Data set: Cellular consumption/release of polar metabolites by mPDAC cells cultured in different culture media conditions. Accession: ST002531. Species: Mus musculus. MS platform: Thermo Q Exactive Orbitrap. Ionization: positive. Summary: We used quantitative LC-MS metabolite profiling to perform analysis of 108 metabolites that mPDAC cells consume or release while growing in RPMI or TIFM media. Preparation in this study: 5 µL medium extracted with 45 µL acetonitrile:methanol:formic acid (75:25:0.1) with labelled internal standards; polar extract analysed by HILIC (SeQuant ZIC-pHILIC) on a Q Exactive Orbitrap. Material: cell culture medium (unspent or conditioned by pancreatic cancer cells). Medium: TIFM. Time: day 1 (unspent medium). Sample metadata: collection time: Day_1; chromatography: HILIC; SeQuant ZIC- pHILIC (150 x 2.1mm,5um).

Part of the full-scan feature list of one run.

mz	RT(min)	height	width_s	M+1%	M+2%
190.050	5.58	7.2e4	13	-	-
200.129	5.58	7.1e4	28	-	-
166.134	5.58	4.3e4	12	-	-
522.873	5.58	4.2e4	7	-	-
184.118	5.60	1.3e5	14	-	-
139.098	5.60	7.9e4	24	-	-
390.322	5.60	7.0e4	16	-	-
142.123	5.60	6.3e4	7	-	-
385.326	5.60	6.2e4	14	-	-
512.505	5.60	6.2e4	11	-	-
256.176	5.60	5.0e4	7	-	-
388.255	5.60	4.5e4	8	-	-
182.118	5.60	4.2e4	6	-	-
405.201	5.62	7.0e4	8	-	-
102.128	5.62	6.2e4	19	-	-
157.170	5.62	5.8e4	8	-	-
261.122	5.64	3.6e5	23	-	-
187.058	5.64	2.5e5	17	-	-
354.338	5.64	2.3e5	17	-	-
192.144	5.64	1.4e5	16	-	-
115.123	5.64	1.3e5	16	-	-
247.167	5.64	5.6e4	10	-	-
108.069	5.64	5.6e4	11	-	-
199.170	5.64	5.4e4	11	-	-
228.173	5.64	4.9e4	5	-	-
233.112	5.66	2.6e5	12	-	-
302.148	5.66	6.9e4	17	-	-
136.043	5.66	6.5e4	12	-	-
231.125	5.66	4.4e4	5	-	-
211.130	5.68	7.9e5	18	-	-
189.074	5.68	4.2e5	12	-	-
191.112	5.68	3.2e5	36	-	-
145.118	5.68	2.3e5	17	-	-
170.129	5.68	7.5e4	28	-	-
280.155	5.68	4.6e4	6	-	-
142.087	5.70	7.9e4	14	-	-
181.100	5.70	7.4e4	5	-	-
330.203	5.70	6.7e4	13	-	-
184.109	5.70	5.9e4	13	-	-
162.097	5.70	5.4e4	11	-	-
188.439	5.70	4.9e4	8	-	-
89.079	5.70	4.5e4	10	-	-
322.911	5.72	1.1e5	7	-	-
177.124	5.72	1.1e5	13	-	-
307.142	5.74	2.2e5	12	-	-
212.129	5.74	1.3e5	8	-	-
213.124	5.74	8.9e4	14	-	-
130.061	5.74	8.7e4	32	-	-
274.142	5.76	4.9e5	17	-	-
216.135	5.76	2.0e5	8	-	-
553.831	5.76	1.8e5	7	-	-
238.181	5.78	1.7e5	97	-	-
99.431	5.78	9.0e4	5	-	-
280.105	5.80	1.6e5	7	-	-
286.125	5.80	1.3e5	8	-	-
94.053	5.80	1.2e5	11	-	-
355.369	5.82	4.2e5	76	-	-
205.072	5.82	2.4e5	19	-	-
221.039	5.82	1.1e5	8	-	-
188.129	5.82	1.0e5	10	-	-
137.059	5.84	9.5e5	17	-	-
189.089	5.84	3.9e5	12	-	-
139.047	5.84	3.9e5	18	-	-
424.018	5.84	3.8e5	7	-	-
474.382	5.84	3.7e5	19	-	-
241.107	5.84	2.2e5	19	-	-
136.039	5.84	2.1e5	10	-	-
160.062	5.84	1.5e5	18	-	-
98.839	5.84	9.2e4	10	-	-
137.035	5.86	7.0e5	17	-	-
137.058	5.86	6.6e5	8	-	-
160.025	5.86	3.9e5	18	-	-
307.152	5.86	3.7e5	13	-	-
753.785	5.86	2.9e5	23	-	-
183.090	5.86	2.6e5	13	-	-
311.041	5.86	2.6e5	19	-	-
369.154	5.86	2.4e5	10	-	-
294.449	5.86	2.1e5	10	-	-
223.157	5.86	1.8e5	17	-	-
523.457	5.86	1.8e5	10	-	-
116.007	5.86	1.7e5	14	-	-
485.010	5.86	1.6e5	10	-	-
301.949	5.86	1.5e5	27	-	-
121.251	5.86	1.4e5	17	-	-
384.582	5.86	1.3e5	8	-	-
75.487	5.86	1.3e5	10	-	-
78.775	5.86	1.1e5	10	-	-
90.042	5.86	1.1e5	11	-	-
74.540	5.86	9.8e4	12	-	-
300.084	5.88	7.8e5	14	-	-
245.127	5.88	5.5e5	15	-	-
159.497	5.88	5.5e5	10	-	-
143.060	5.88	4.1e5	15	-	-
253.124	5.88	3.8e5	17	-	-
274.082	5.88	3.1e5	12	-	-
92.482	5.88	1.7e5	34	-	-
111.505	5.88	1.1e5	12	-	-
181.010	5.90	4.6e5	15	-	-
119.036	5.90	3.9e5	13	-	-
141.060	5.90	3.1e5	15	-	-
